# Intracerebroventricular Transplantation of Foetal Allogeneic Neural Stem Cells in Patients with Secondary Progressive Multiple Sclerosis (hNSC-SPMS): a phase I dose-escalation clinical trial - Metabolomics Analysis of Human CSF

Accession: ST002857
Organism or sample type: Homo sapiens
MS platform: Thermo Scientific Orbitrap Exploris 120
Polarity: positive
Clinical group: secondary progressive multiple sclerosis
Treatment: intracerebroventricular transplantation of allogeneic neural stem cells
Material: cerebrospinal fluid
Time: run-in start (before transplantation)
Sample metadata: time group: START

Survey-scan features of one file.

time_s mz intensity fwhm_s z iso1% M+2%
153 651.125 1.0e5 2 1 48 61
153 852.231 1.0e5 3 1 83 55
153 141.102 5.6e4 5 - - -
153 521.118 4.8e4 3 - - -
153 556.156 4.5e4 2 - - -
153 623.057 3.3e5 1 1 43 31
153 395.277 2.8e5 3 1 19 -
153 463.303 2.7e5 2 1 26 -
153 618.102 2.5e5 1 1 49 37
153 691.045 2.3e5 1 1 47 -
153 931.203 2.3e5 2 - - -
153 713.027 1.3e5 1 - - -
153 776.232 1.0e5 4 - - -
153 171.149 5.8e4 5 - - -
153 918.154 5.8e4 4 1 87 -
153 927.249 5.5e4 2 1 70 -
153 583.065 5.1e4 1 - - -
153 926.248 5.0e4 3 - - -
153 547.382 4.9e4 2 - - -
153 427.221 4.4e4 4 - - -
153 914.197 4.4e4 4 1 49 -
153 635.130 4.3e4 1 - - -
153 399.214 4.1e4 1 - - -
153 935.202 3.8e4 3 1 45 -
153 458.348 3.7e4 1 - - -
153 419.277 3.2e5 2 1 22 -
153 781.188 3.1e5 4 1 61 44
153 783.167 9.9e4 1 1 75 57
153 688.162 5.9e4 2 - - -
153 110.522 5.1e4 2 - - -
154 559.132 4.2e5 5 1 44 -
154 375.251 2.7e5 1 1 24 -
154 431.068 2.4e5 3 - - -
154 539.048 2.4e5 1 1 29 -
154 637.109 1.6e5 2 1 51 38
154 363.251 1.6e5 1 1 18 -
154 612.200 9.2e4 2 1 51 34
154 499.905 8.2e4 4 - - -
154 523.183 6.7e4 1 - - -
154 617.155 6.7e4 2 1 51 -
